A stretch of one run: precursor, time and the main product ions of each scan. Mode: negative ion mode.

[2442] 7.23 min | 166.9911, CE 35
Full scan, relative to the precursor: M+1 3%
68.9936 100
166.9910 6

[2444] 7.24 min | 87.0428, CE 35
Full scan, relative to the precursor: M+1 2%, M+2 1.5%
87.0428 100
72.0904 1

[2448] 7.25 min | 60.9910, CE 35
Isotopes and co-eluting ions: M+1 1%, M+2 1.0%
60.9910 100

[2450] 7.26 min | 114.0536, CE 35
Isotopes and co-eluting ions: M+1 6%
114.0536 100
83.0116 21
71.0116 12
68.9936 11
71.0480 2
66.0326 2
86.0223 1

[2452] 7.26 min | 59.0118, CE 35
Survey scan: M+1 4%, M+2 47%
59.0118 100
57.9737 1

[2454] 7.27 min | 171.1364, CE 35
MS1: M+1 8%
171.1365 100
78.9568 17
127.0741 7
96.9577 2
96.9671 1

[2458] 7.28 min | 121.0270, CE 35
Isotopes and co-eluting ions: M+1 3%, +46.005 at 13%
93.0323 100
121.0271 40
94.0356 6

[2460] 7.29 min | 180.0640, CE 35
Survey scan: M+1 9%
180.0641 100
163.0375 80
119.0478 53
72.0069 26
93.0323 19
91.0482 16
90.0447 10
60.0345 9
164.0411 9
161.0431 8

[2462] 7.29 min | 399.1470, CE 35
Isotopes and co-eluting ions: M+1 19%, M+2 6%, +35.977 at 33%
101.0221 100
71.0117 69
73.0273 62
97.0272 38
83.0116 34
161.0431 22
59.0118 22
159.0636 14
115.0375 11
117.0533 9

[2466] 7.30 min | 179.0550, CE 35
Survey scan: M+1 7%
163.0374 100
91.0481 62
119.0478 62
179.0542 55
90.0448 39
60.0345 34
72.0069 28
161.0433 26
93.0322 22
134.0619 22

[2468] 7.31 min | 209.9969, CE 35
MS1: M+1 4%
166.0518 100
68.9935 67
95.9737 58
166.9916 42
130.0852 26
170.9850 20
121.0269 17
78.9568 13
180.1386 12
74.9290 11

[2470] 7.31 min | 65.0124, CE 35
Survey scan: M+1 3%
65.0124 100
64.0046 1
63.9906 1

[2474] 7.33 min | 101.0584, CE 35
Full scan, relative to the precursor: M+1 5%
101.0585 100
56.9938 10
60.9909 4
57.0326 1

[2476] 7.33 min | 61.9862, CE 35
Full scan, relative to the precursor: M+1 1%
60.9911 100
61.9863 68

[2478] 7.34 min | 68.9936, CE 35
68.9936 100
55.0642 1

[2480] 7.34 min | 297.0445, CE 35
149.0071 100
297.0445 94
264.9821 58
281.0134 28
282.9924 10
265.9831 10
150.0069 6
223.0251 5
282.0129 5

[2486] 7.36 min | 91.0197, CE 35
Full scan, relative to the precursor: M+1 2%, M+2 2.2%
74.9886 100
91.0198 31
75.9599 5
59.9653 4

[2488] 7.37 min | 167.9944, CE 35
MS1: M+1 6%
68.9936 100

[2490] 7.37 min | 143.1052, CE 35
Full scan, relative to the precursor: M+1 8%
143.1053 100
99.9236 1
99.0426 1
83.0115 1
71.0115 1
85.0274 1
97.0274 1
141.1107 1
74.8829 1
57.0325 1

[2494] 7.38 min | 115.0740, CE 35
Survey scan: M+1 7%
115.0740 100
83.0116 25
71.0116 13
59.0117 1

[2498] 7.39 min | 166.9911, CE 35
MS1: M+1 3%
68.9936 100
166.9913 6

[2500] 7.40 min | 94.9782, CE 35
94.9783 100
76.9678 59

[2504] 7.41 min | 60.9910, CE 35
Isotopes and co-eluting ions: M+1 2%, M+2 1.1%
60.9911 100

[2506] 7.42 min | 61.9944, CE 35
60.9911 100
61.9863 63

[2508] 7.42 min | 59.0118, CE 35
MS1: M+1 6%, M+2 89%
59.0118 100
57.9737 1

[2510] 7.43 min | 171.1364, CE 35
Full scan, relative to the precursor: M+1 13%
171.1365 100
78.9568 16
127.0741 8
96.9576 2

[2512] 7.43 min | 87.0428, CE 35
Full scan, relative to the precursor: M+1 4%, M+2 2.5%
87.0428 100
51.0548 1
82.0768 1

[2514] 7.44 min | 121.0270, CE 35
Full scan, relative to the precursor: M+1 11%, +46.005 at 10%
93.0323 100
121.0271 41
94.0357 6

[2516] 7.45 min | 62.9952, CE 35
61.9863 100
62.9953 6
62.9834 1

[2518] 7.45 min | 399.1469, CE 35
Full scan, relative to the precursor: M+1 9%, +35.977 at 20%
101.0221 100
71.0117 69
73.0273 53
83.0116 38
97.0271 36
161.0429 24
59.0118 21
159.0638 13
157.0480 9
55.0170 8

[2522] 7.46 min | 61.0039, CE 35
60.9910 100

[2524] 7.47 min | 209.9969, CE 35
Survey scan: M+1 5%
166.0520 100
68.9935 74
166.9917 65
121.0271 47
79.9549 21
104.9934 18
95.9739 16
170.9849 14
130.0849 13
199.9464 12

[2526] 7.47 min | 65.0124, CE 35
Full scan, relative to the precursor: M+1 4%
65.0124 100
64.0046 2
63.9905 1

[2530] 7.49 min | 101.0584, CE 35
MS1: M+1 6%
101.0585 100
56.9938 8
60.9909 4
73.0272 1

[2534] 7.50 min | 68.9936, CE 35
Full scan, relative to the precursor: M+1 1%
68.9936 100
68.0121 1

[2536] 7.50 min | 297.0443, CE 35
297.0445 100
149.0070 95
264.9821 55
281.0131 29
282.9918 8
265.9816 8
282.0130 7
150.0063 6
92.9990 4

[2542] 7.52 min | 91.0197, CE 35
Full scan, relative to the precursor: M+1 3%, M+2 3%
74.9885 100
91.0197 26
75.9599 6
59.9652 5
75.9881 4

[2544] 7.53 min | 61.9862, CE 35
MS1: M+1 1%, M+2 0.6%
60.9911 100
61.9863 62

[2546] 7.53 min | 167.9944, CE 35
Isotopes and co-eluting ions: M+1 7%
68.9936 100

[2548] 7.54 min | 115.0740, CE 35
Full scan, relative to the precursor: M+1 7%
115.0741 100
83.0116 26
71.0117 14
59.0117 2

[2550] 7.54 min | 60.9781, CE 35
60.9911 100

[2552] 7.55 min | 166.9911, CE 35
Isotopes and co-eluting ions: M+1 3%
68.9936 100
166.9910 7

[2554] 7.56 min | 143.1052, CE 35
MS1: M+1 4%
143.1053 100
99.0427 4
71.0117 1
78.9978 1
59.0116 1
99.9237 1
100.0202 1
75.0569 1
94.9307 1

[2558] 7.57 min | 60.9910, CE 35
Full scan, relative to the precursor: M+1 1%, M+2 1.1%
60.9910 100

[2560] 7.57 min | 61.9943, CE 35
60.9911 100
61.9863 66

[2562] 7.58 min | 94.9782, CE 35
94.9783 100
76.9678 72

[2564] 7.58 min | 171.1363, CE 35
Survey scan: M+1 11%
171.1365 100
78.9568 14
127.0741 8
96.9575 2
96.9673 1

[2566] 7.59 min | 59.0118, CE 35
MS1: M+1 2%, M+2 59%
59.0118 100
57.9737 1

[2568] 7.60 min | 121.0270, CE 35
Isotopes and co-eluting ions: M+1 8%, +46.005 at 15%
93.0322 100
121.0271 37
94.0356 7

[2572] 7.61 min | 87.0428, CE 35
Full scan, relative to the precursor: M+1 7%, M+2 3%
87.0428 100
57.0323 1

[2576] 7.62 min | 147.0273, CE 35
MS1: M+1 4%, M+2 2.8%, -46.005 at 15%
102.0537 100
128.0329 45
129.0169 23
103.0570 21
85.0271 13
104.0606 12
130.0394 10
103.0379 8
129.0368 7
101.0220 6

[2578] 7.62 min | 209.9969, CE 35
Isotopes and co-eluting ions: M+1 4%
166.0518 100
68.9936 63
166.9916 43
121.0269 14
78.9567 13
104.9935 12
91.1158 10
130.0841 9
158.9487 8
166.9726 8

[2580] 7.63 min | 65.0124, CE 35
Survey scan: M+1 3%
65.0124 100
64.0046 2
63.9905 1

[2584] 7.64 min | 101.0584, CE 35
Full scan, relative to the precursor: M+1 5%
101.0585 100
56.9938 10
60.9910 3

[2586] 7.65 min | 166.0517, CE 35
68.9936 100

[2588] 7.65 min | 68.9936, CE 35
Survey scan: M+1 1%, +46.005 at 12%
68.9936 100
68.0122 1

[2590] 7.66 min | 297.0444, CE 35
297.0445 100
149.0071 95
264.9820 53
281.0134 29
265.9829 10
282.9925 9
223.0259 6
150.0062 5
282.0143 5

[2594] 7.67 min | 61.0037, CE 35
60.9911 100

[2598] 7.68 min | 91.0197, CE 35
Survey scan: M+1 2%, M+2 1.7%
74.9886 100
91.0198 28
59.9652 5
75.9600 5

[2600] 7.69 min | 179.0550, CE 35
91.0481 100
179.0544 96
90.0447 76
60.0345 58
161.0436 38
134.0619 34
117.0273 33
61.0184 23
118.0115 21
85.0270 16

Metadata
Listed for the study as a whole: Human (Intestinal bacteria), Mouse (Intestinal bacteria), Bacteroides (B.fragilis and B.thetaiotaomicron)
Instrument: Thermo Q-Exactive HF
Study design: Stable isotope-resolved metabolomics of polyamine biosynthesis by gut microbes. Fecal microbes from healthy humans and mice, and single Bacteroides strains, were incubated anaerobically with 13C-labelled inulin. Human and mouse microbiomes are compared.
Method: HILIC-HRMS
Treatment: 13C-labelled inulin tracer
Time: 24 h
Material: microbial cells
Study: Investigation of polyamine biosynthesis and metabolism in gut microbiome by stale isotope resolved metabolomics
